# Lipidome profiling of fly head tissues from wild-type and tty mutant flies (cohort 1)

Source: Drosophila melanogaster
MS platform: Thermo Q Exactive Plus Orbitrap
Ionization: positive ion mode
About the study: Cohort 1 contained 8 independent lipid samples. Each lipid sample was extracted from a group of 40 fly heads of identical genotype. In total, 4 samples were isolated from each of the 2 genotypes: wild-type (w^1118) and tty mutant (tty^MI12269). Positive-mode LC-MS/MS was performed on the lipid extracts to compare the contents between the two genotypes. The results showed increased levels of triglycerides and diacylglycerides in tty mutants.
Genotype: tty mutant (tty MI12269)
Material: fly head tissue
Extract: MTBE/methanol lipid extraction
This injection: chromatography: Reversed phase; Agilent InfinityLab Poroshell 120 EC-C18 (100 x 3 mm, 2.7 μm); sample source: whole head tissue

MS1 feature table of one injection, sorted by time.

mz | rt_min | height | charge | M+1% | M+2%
409.089 | 6.11 | 4.8e5 | - | - | -
410.092 | 6.16 | 1.2e5 | - | - | -
316.176 | 6.25 | 1.0e5 | - | - | -
324.084 | 6.34 | 1.0e5 | - | - | -
330.191 | 6.38 | 1.2e5 | 1 | 17 | -
326.063 | 6.44 | 9.5e4 | - | - | -
324.066 | 6.47 | 1.5e5 | 1 | 18 | -
476.191 | 6.49 | 6.8e5 | 1 | 25 | 4
481.147 | 6.49 | 3.2e5 | 1 | 26 | 5
459.165 | 6.50 | 6.9e5 | 1 | 26 | 4
327.141 | 6.51 | 1.0e5 | 1 | 16 | -
377.192 | 6.53 | 1.6e5 | 1 | 20 | -
305.159 | 6.55 | 1.5e5 | 1 | 16 | -
421.204 | 6.55 | 1.2e5 | - | - | -
403.175 | 6.56 | 4.8e5 | 1 | 30 | 4
441.131 | 6.57 | 1.9e5 | 1 | 26 | -
420.201 | 6.58 | 5.4e5 | - | - | -
426.160 | 6.58 | 2.3e5 | - | - | -
448.232 | 6.58 | 1.5e5 | 1 | 28 | -
369.097 | 6.60 | 1.7e5 | - | - | -
301.068 | 6.60 | 1.0e5 | - | - | -
768.537 | 6.60 | 8.6e4 | - | - | -
378.212 | 6.61 | 3.3e5 | 1 | 22 | -
398.241 | 6.61 | 2.6e5 | 1 | 22 | -
449.348 | 6.61 | 2.3e5 | - | - | -
385.164 | 6.61 | 2.0e5 | - | - | -
461.272 | 6.62 | 1.4e5 | - | - | -
421.317 | 6.63 | 2.4e5 | 1 | 29 | -
446.253 | 6.64 | 1.7e5 | 1 | 31 | -
500.281 | 6.64 | 1.3e5 | - | - | -
431.187 | 6.64 | 7.0e4 | - | - | -
425.136 | 6.65 | 5.0e5 | 1 | 25 | -
460.269 | 6.65 | 4.9e5 | - | - | -
394.283 | 6.65 | 1.2e5 | - | - | -
450.351 | 6.65 | 9.1e4 | - | - | -
418.222 | 6.66 | 4.0e5 | 1 | 24 | -
790.379 | 6.66 | 2.7e5 | 1 | 50 | 15
430.203 | 6.66 | 2.7e5 | - | - | -
445.233 | 6.66 | 2.0e5 | - | - | -
435.158 | 6.66 | 8.1e4 | - | - | -
537.878 | 6.67 | 1.2e5 | - | - | -
448.213 | 6.68 | 2.3e5 | 1 | 26 | -
413.176 | 6.68 | 2.0e5 | 1 | 25 | -
458.234 | 6.68 | 1.6e5 | - | - | -
369.169 | 6.69 | 2.8e5 | 1 | 23 | -
303.163 | 6.70 | 9.4e4 | - | - | -
476.244 | 6.70 | 8.8e4 | 1 | 30 | -
429.206 | 6.70 | 6.5e4 | - | - | -
320.189 | 6.71 | 1.6e5 | - | - | -
324.141 | 6.71 | 8.9e4 | - | - | -
302.159 | 6.73 | 6.1e5 | - | - | -
389.264 | 6.73 | 1.3e5 | - | - | -
347.217 | 6.74 | 6.7e4 | - | - | -
360.087 | 6.74 | 9.6e4 | - | - | -
531.222 | 6.76 | 9.9e4 | - | - | -
343.061 | 6.78 | 6.9e4 | - | - | -
446.237 | 6.81 | 7.8e4 | 1 | 25 | -
399.144 | 6.81 | 6.9e4 | - | - | -
466.175 | 6.82 | 1.7e5 | 1 | 20 | -
449.148 | 6.84 | 7.4e4 | - | - | -
355.154 | 7.05 | 8.3e4 | 1 | 24 | -
373.165 | 7.05 | 7.5e4 | - | - | -
403.175 | 7.08 | 4.5e5 | 1 | 25 | -
420.202 | 7.09 | 4.6e5 | 1 | 24 | 3
329.005 | 7.15 | 3.1e5 | 1 | 11 | 35
583.255 | 7.15 | 9.0e4 | 1 | 36 | -
346.222 | 7.17 | 6.9e4 | - | - | -
327.008 | 7.21 | 3.1e5 | - | - | -
423.141 | 7.30 | 8.0e4 | - | - | -
376.304 | 7.31 | 7.3e4 | - | - | -
333.300 | 7.31 | 6.9e4 | - | - | -
316.126 | 7.37 | 1.5e5 | - | - | -
625.211 | 7.38 | 2.1e5 | - | - | -
332.297 | 7.38 | 3.9e5 | - | - | -
331.300 | 7.38 | 1.0e5 | - | - | -
332.149 | 7.40 | 5.7e5 | 1 | 20 | 2
624.208 | 7.41 | 6.1e5 | - | - | -
337.104 | 7.41 | 5.5e5 | 1 | 20 | 2
629.163 | 7.41 | 1.5e5 | - | - | -
317.211 | 7.41 | 1.3e5 | 1 | 25 | -
402.227 | 7.41 | 1.2e5 | - | - | -
442.158 | 7.41 | 9.8e4 | 1 | 17 | -
357.286 | 7.41 | 7.0e4 | 1 | 23 | -
315.122 | 7.42 | 7.2e5 | - | - | -
463.136 | 7.42 | 7.1e5 | 1 | 28 | 4
301.285 | 7.42 | 4.6e5 | 1 | 21 | -
486.212 | 7.42 | 1.3e5 | - | - | -
429.154 | 7.42 | 9.6e4 | 1 | 22 | -
415.211 | 7.42 | 7.7e4 | - | - | -
369.096 | 7.43 | 1.3e5 | 1 | 25 | -
441.154 | 7.44 | 4.0e5 | - | - | -
479.110 | 7.44 | 1.5e5 | 1 | 29 | 9
338.244 | 7.44 | 1.3e5 | 1 | 18 | -
305.303 | 7.45 | 1.1e5 | - | - | -
354.285 | 7.47 | 1.5e5 | - | - | -
304.300 | 7.49 | 4.9e5 | - | - | -
324.274 | 7.49 | 7.4e4 | 1 | 20 | -
696.265 | 7.51 | 1.3e5 | 1 | 40 | 12
307.248 | 7.51 | 1.7e5 | - | - | -
392.254 | 7.56 | 3.6e5 | 1 | 23 | 3
493.375 | 7.56 | 3.3e5 | 1 | 30 | 5
479.359 | 7.56 | 2.1e5 | 1 | 29 | 6
409.281 | 7.56 | 1.2e5 | 1 | 24 | -
317.172 | 7.57 | 6.8e4 | 1 | 21 | -
464.196 | 7.57 | 6.7e4 | 1 | 30 | -
633.351 | 7.59 | 1.0e5 | 1 | 37 | 30
336.157 | 7.62 | 1.4e5 | 1 | 19 | -
311.219 | 7.63 | 9.1e4 | - | - | -
372.159 | 7.64 | 7.3e4 | 1 | 28 | -
390.170 | 7.65 | 1.1e5 | 1 | 27 | -
388.305 | 7.68 | 6.8e4 | 1 | 27 | -
343.295 | 7.70 | 2.1e5 | 1 | 21 | -
409.175 | 7.71 | 7.7e5 | 1 | 21 | 2
489.317 | 7.71 | 1.8e5 | - | - | -
425.149 | 7.71 | 1.6e5 | - | - | -
432.251 | 7.72 | 6.4e5 | 1 | 23 | 3
331.130 | 7.73 | 7.9e4 | 1 | 19 | -
404.219 | 7.74 | 7.0e5 | 1 | 24 | -
488.313 | 7.74 | 6.6e5 | - | - | -
474.298 | 7.74 | 6.0e5 | 1 | 26 | 4
302.219 | 7.74 | 1.2e5 | - | - | -
418.235 | 7.74 | 1.1e5 | - | - | -
323.198 | 7.75 | 1.6e5 | 1 | 29 | 10
409.237 | 7.75 | 1.2e5 | - | - | -
484.254 | 7.75 | 7.2e4 | 1 | 35 | -
382.316 | 7.76 | 1.6e5 | - | - | -
301.216 | 7.77 | 4.8e5 | - | - | -
304.284 | 7.78 | 2.8e5 | 1 | 21 | -
460.282 | 7.78 | 7.8e4 | 1 | 29 | -
370.295 | 7.79 | 1.1e5 | 1 | 22 | -
440.277 | 7.79 | 1.0e5 | - | - | -
383.302 | 7.80 | 1.5e5 | 1 | 22 | -
343.133 | 7.81 | 3.0e5 | 1 | 26 | -
614.181 | 7.84 | 3.1e5 | - | - | -
305.232 | 7.84 | 7.8e4 | - | - | -
302.305 | 7.84 | 7.6e4 | - | - | -
674.135 | 7.84 | 6.7e4 | - | - | -
470.303 | 7.84 | 6.7e4 | - | - | -
698.179 | 7.85 | 3.4e5 | 1 | 48 | -
678.177 | 7.86 | 1.9e5 | 1 | 41 | -
364.259 | 7.86 | 1.7e5 | 1 | 24 | -
373.177 | 7.86 | 1.4e5 | - | - | -
632.171 | 7.86 | 7.5e4 | - | - | -
369.182 | 7.87 | 1.6e5 | 1 | 23 | -
615.185 | 7.87 | 1.1e5 | - | - | -
386.209 | 7.87 | 9.3e4 | - | - | -
456.287 | 7.88 | 6.8e4 | - | - | -
322.259 | 7.89 | 1.1e5 | - | - | -
646.150 | 7.89 | 7.1e4 | - | - | -
398.230 | 7.90 | 1.2e5 | 1 | 22 | -
311.126 | 7.91 | 2.8e5 | - | - | -
310.201 | 7.92 | 1.7e5 | - | - | -
469.403 | 7.92 | 1.3e5 | - | - | -
1046.058 | 7.92 | 1.1e5 | 1 | 57 | -
455.387 | 7.93 | 2.1e5 | - | - | -
317.211 | 7.93 | 2.0e5 | - | - | -
441.372 | 7.93 | 1.1e5 | 1 | 26 | -
360.328 | 7.94 | 1.2e5 | - | - | -
352.321 | 7.95 | 1.1e5 | - | - | -
307.188 | 7.95 | 1.1e5 | 1 | 20 | -
441.154 | 7.95 | 1.0e5 | 1 | 35 | -
387.346 | 7.95 | 1.0e5 | 1 | 30 | -
1048.054 | 7.95 | 9.0e4 | 1 | 53 | 44
517.353 | 7.95 | 7.5e4 | - | - | -
1044.061 | 7.95 | 6.6e4 | 1 | 50 | -
339.193 | 7.96 | 1.2e5 | - | - | -
302.138 | 7.96 | 1.1e5 | - | - | -
332.279 | 7.96 | 6.8e4 | 1 | 23 | -
337.234 | 7.97 | 1.5e5 | 1 | 20 | -
328.081 | 7.97 | 8.6e4 | - | - | -
844.280 | 7.97 | 8.2e4 | - | - | -
436.290 | 7.98 | 7.1e4 | 2 | 54 | -
300.309 | 7.99 | 3.8e5 | 1 | 21 | -
307.094 | 7.99 | 1.1e5 | - | - | -
495.340 | 7.99 | 1.1e5 | 2 | 68 | -
327.078 | 8.00 | 4.0e5 | - | - | -
414.321 | 8.00 | 1.3e5 | - | - | -
928.620 | 8.00 | 1.0e5 | - | - | -
315.253 | 8.00 | 8.9e4 | - | - | -
414.183 | 8.00 | 6.5e4 | - | - | -
414.277 | 8.02 | 9.6e4 | - | - | -
473.327 | 8.03 | 1.3e5 | 2 | 52 | -
447.914 | 8.05 | 7.9e5 | 1 | 11 | -
454.867 | 8.05 | 3.6e5 | - | - | -
475.946 | 8.05 | 1.6e5 | - | - | -
450.915 | 8.05 | 7.1e4 | - | - | -
449.911 | 8.08 | 6.3e5 | - | - | -
450.873 | 8.08 | 2.2e5 | - | - | -
451.314 | 8.08 | 1.6e5 | 2 | 52 | -
766.494 | 8.08 | 1.0e5 | - | - | -
331.187 | 8.08 | 6.8e4 | - | - | -
453.906 | 8.08 | 6.7e4 | - | - | -
452.870 | 8.09 | 4.3e5 | - | - | -
433.888 | 8.09 | 2.0e5 | - | - | -
429.894 | 8.09 | 1.7e5 | - | - | -
456.864 | 8.09 | 1.5e5 | 1 | 15 | -
650.137 | 8.09 | 6.6e4 | - | - | -
840.567 | 8.10 | 3.5e5 | 1 | 48 | -
595.287 | 8.10 | 2.6e5 | - | - | -
884.594 | 8.10 | 2.0e5 | 1 | 48 | 17
477.943 | 8.10 | 1.3e5 | - | - | -
429.802 | 8.10 | 8.8e4 | - | - | -
335.258 | 8.11 | 1.8e5 | 1 | 24 | -
451.909 | 8.12 | 2.9e5 | - | - | -
473.949 | 8.12 | 8.8e4 | - | - | -
445.917 | 8.13 | 4.2e5 | - | - | -
436.879 | 8.13 | 2.4e5 | - | - | -
429.301 | 8.13 | 1.7e5 | 1 | 17 | -
435.885 | 8.13 | 1.1e5 | - | - | -
345.161 | 8.13 | 9.5e4 | - | - | -
596.291 | 8.13 | 9.0e4 | - | - | -
678.442 | 8.14 | 3.0e5 | 1 | 40 | 12
366.139 | 8.14 | 3.0e5 | - | - | -
797.545 | 8.14 | 2.8e5 | - | - | -
722.468 | 8.14 | 1.9e5 | 1 | 41 | 13
328.215 | 8.14 | 1.1e5 | - | - | -
617.269 | 8.14 | 8.3e4 | - | - | -
407.789 | 8.14 | 6.7e4 | - | - | -
466.293 | 8.14 | 2.5e5 | 1 | 22 | -
444.274 | 8.15 | 7.9e5 | - | - | -
329.153 | 8.17 | 6.4e5 | 1 | 26 | -
796.541 | 8.17 | 6.0e5 | - | - | -
416.243 | 8.17 | 2.4e5 | 1 | 32 | -
577.277 | 8.17 | 1.5e5 | 1 | 29 | -
381.110 | 8.17 | 1.2e5 | 1 | 24 | -
385.274 | 8.17 | 7.7e4 | - | - | -
368.316 | 8.17 | 6.7e4 | - | - | -
457.256 | 8.17 | 6.6e4 | - | - | -
571.288 | 8.18 | 8.1e5 | 1 | 27 | 6
388.211 | 8.18 | 7.9e5 | 1 | 27 | -
311.258 | 8.18 | 6.9e5 | 1 | 22 | -
634.416 | 8.18 | 3.6e5 | 1 | 35 | 9
445.277 | 8.18 | 2.3e5 | - | - | -
407.288 | 8.18 | 1.1e5 | - | - | -
374.196 | 8.18 | 9.6e4 | - | - | -
798.548 | 8.18 | 8.7e4 | - | - | -
615.251 | 8.18 | 6.4e4 | 1 | 27 | -
512.416 | 8.19 | 1.0e5 | 1 | 41 | -
309.203 | 8.19 | 7.7e4 | - | - | -
416.258 | 8.19 | 7.4e4 | - | - | -
329.316 | 8.20 | 2.7e5 | - | - | -
318.300 | 8.20 | 1.1e5 | 1 | 18 | -
371.198 | 8.20 | 1.1e5 | 1 | 20 | -
386.320 | 8.20 | 8.0e4 | - | - | -
592.372 | 8.21 | 9.4e4 | - | - | -
385.317 | 8.22 | 3.2e5 | - | - | -
424.246 | 8.22 | 1.4e5 | 1 | 29 | -
553.277 | 8.23 | 6.2e5 | - | - | -
350.173 | 8.23 | 4.5e5 | 1 | 19 | 28
709.492 | 8.23 | 4.2e5 | 1 | 23 | -
590.389 | 8.23 | 3.6e5 | 1 | 37 | 6
593.269 | 8.23 | 2.7e5 | 1 | 31 | -
468.389 | 8.23 | 1.8e5 | - | - | -
374.317 | 8.23 | 1.1e5 | - | - | -
355.215 | 8.23 | 1.0e5 | 1 | 21 | -
556.442 | 8.23 | 7.1e4 | - | - | -
636.398 | 8.23 | 7.0e4 | - | - | -
572.437 | 8.24 | 6.9e4 | 1 | 33 | -
366.275 | 8.27 | 7.4e5 | - | - | -
460.293 | 8.27 | 3.8e5 | 1 | 20 | -
416.267 | 8.27 | 2.9e5 | - | - | -
336.310 | 8.27 | 2.7e5 | - | - | -
504.320 | 8.27 | 2.5e5 | 1 | 25 | -
424.363 | 8.27 | 1.8e5 | 1 | 26 | -
330.209 | 8.27 | 1.8e5 | 1 | 18 | -
554.280 | 8.27 | 1.6e5 | - | - | -
542.249 | 8.27 | 1.5e5 | - | - | -
548.346 | 8.27 | 1.5e5 | - | - | -
335.165 | 8.27 | 1.1e5 | - | - | -
319.284 | 8.27 | 1.1e5 | 1 | 27 | -
357.147 | 8.27 | 9.3e4 | - | - | -
589.211 | 8.27 | 7.3e4 | - | - | -
325.234 | 8.28 | 7.8e4 | - | - | -
380.337 | 8.29 | 1.9e5 | - | - | -
421.223 | 8.29 | 9.3e4 | - | - | -
440.267 | 8.29 | 8.3e4 | - | - | -
606.238 | 8.30 | 1.2e5 | 1 | 40 | -
363.310 | 8.30 | 7.2e4 | - | - | -
496.267 | 8.32 | 2.2e5 | - | - | -
423.329 | 8.33 | 3.1e5 | - | - | -
546.363 | 8.33 | 2.9e5 | 1 | 35 | -
396.311 | 8.33 | 1.8e5 | 1 | 26 | -
528.410 | 8.33 | 8.8e4 | 1 | 40 | -
367.278 | 8.34 | 1.5e5 | - | - | -
503.341 | 8.34 | 6.6e4 | - | - | -
301.177 | 8.35 | 1.5e5 | 1 | 23 | -
341.093 | 8.36 | 6.7e4 | - | - | -
414.321 | 8.39 | 1.4e5 | - | - | -
483.271 | 8.40 | 4.6e5 | 1 | 30 | -
492.308 | 8.40 | 1.7e5 | 1 | 44 | -
378.357 | 8.40 | 1.4e5 | 1 | 27 | -
465.261 | 8.40 | 3.0e5 | - | - | -
502.337 | 8.40 | 2.3e5 | - | - | -
313.234 | 8.40 | 1.6e5 | - | - | -
484.384 | 8.40 | 1.5e5 | - | - | -
505.253 | 8.40 | 1.4e5 | 1 | 23 | -
622.443 | 8.40 | 9.2e4 | - | - | -
339.172 | 8.40 | 6.5e4 | - | - | -
511.224 | 8.41 | 3.9e5 | - | - | -
302.269 | 8.41 | 1.5e5 | 1 | 23 | -
315.195 | 8.41 | 1.2e5 | - | - | -
339.250 | 8.41 | 1.2e5 | 1 | 19 | -
417.340 | 8.41 | 9.1e4 | - | - | -
319.224 | 8.41 | 8.4e4 | - | - | -
558.375 | 8.42 | 9.6e4 | - | - | -
447.250 | 8.42 | 8.7e4 | - | - | -
577.414 | 8.43 | 3.8e5 | 1 | 19 | -
458.311 | 8.43 | 1.5e5 | - | - | -
475.284 | 8.43 | 1.4e5 | - | - | -
412.336 | 8.43 | 1.2e5 | - | - | -
327.381 | 8.43 | 1.0e5 | - | - | -
466.264 | 8.43 | 8.7e4 | - | - | -
326.378 | 8.44 | 2.7e5 | - | - | -
641.267 | 8.44 | 1.1e5 | - | - | -
416.290 | 8.44 | 1.1e5 | - | - | -
311.221 | 8.44 | 9.0e4 | - | - | -
726.354 | 8.44 | 7.3e4 | - | - | -
440.358 | 8.45 | 1.9e5 | 1 | 30 | -
420.308 | 8.45 | 7.5e4 | - | - | -
487.358 | 8.46 | 2.6e5 | - | - | -
512.227 | 8.46 | 1.3e5 | - | - | -
408.286 | 8.46 | 1.2e5 | - | - | -
376.251 | 8.46 | 8.6e4 | - | - | -
614.330 | 8.46 | 2.3e5 | - | - | -
599.309 | 8.46 | 1.3e5 | - | - | -
544.359 | 8.46 | 1.1e5 | - | - | -
381.256 | 8.46 | 8.4e4 | - | - | -
619.285 | 8.47 | 5.3e5 | 1 | 31 | -
411.332 | 8.47 | 4.3e5 | - | - | -
400.333 | 8.47 | 2.2e5 | - | - | -
401.256 | 8.47 | 1.1e5 | - | - | -
644.494 | 8.47 | 9.2e4 | - | - | -
343.169 | 8.47 | 7.8e4 | - | - | -
474.281 | 8.48 | 4.6e5 | - | - | -
416.337 | 8.48 | 2.7e5 | - | - | -
328.248 | 8.48 | 1.1e5 | - | - | -
472.340 | 8.48 | 1.0e5 | 1 | 22 | -
419.275 | 8.49 | 1.4e5 | - | - | -
313.143 | 8.49 | 1.3e5 | - | - | -
366.284 | 8.49 | 9.0e4 | - | - | -
444.308 | 8.49 | 7.8e4 | - | - | -
528.251 | 8.49 | 7.3e4 | - | - | -
405.186 | 8.49 | 6.8e4 | - | - | -
460.326 | 8.49 | 6.5e4 | - | - | -
380.279 | 8.50 | 8.2e4 | - | - | -
371.162 | 8.50 | 7.8e4 | - | - | -
526.277 | 8.50 | 7.0e4 | - | - | -
598.306 | 8.51 | 5.2e5 | - | - | -
392.264 | 8.51 | 4.7e5 | - | - | -
420.295 | 8.51 | 3.4e5 | 1 | 29 | -
738.463 | 8.51 | 2.4e5 | 1 | 47 | -
480.308 | 8.51 | 2.0e5 | 1 | 33 | -
305.159 | 8.51 | 1.5e5 | - | - | -
725.350 | 8.51 | 1.5e5 | - | - | -
421.232 | 8.51 | 9.1e4 | - | - | -
759.392 | 8.51 | 8.2e4 | 1 | 64 | -
397.335 | 8.51 | 8.0e4 | - | - | -
629.423 | 8.51 | 6.9e4 | - | - | -
615.333 | 8.52 | 9.1e4 | - | - | -
465.207 | 8.52 | 7.7e4 | - | - | -
366.263 | 8.53 | 1.5e5 | - | - | -
325.158 | 8.53 | 9.3e4 | - | - | -
661.355 | 8.53 | 7.7e4 | - | - | -
488.358 | 8.54 | 7.1e5 | 1 | 32 | -
396.332 | 8.54 | 2.8e5 | - | - | -
301.141 | 8.54 | 2.5e5 | - | - | -
357.275 | 8.54 | 1.6e5 | - | - | -
324.217 | 8.54 | 1.2e5 | - | - | -
393.267 | 8.54 | 1.1e5 | - | - | -
401.176 | 8.54 | 9.4e4 | - | - | -
471.271 | 8.54 | 8.0e4 | - | - | -
311.222 | 8.54 | 7.4e4 | - | - | -
453.261 | 8.54 | 7.3e4 | - | - | -
361.003 | 8.54 | 6.8e4 | - | - | -
544.264 | 8.55 | 2.7e5 | 1 | 31 | -
414.284 | 8.55 | 1.0e5 | - | - | -
335.219 | 8.55 | 9.7e4 | - | - | -
371.101 | 8.55 | 7.6e4 | - | - | -
371.326 | 8.56 | 1.4e5 | - | - | -
339.157 | 8.57 | 2.7e5 | - | - | -
332.316 | 8.57 | 1.1e5 | - | - | -
392.290 | 8.58 | 8.1e5 | 1 | 31 | -
524.288 | 8.58 | 1.2e5 | - | - | -
450.261 | 8.58 | 9.8e4 | - | - | -
330.336 | 8.59 | 1.5e5 | 1 | 28 | -
330.264 | 8.59 | 1.2e5 | 1 | 24 | -
656.310 | 8.59 | 6.6e4 | - | - | -
509.287 | 8.59 | 5.5e5 | - | - | -
352.306 | 8.59 | 5.0e5 | 1 | 18 | -
335.279 | 8.59 | 2.7e5 | - | - | -
600.468 | 8.59 | 2.6e5 | 1 | 39 | -
497.434 | 8.59 | 1.1e5 | - | - | -
387.329 | 8.59 | 9.5e4 | - | - | -
344.225 | 8.60 | 3.0e5 | - | - | -
389.111 | 8.60 | 1.6e5 | - | - | -
469.403 | 8.60 | 1.2e5 | - | - | -
492.280 | 8.60 | 8.5e4 | - | - | -
313.237 | 8.60 | 7.5e4 | - | - | -
490.290 | 8.61 | 6.0e5 | 1 | 24 | -
351.250 | 8.61 | 1.2e5 | - | - | -
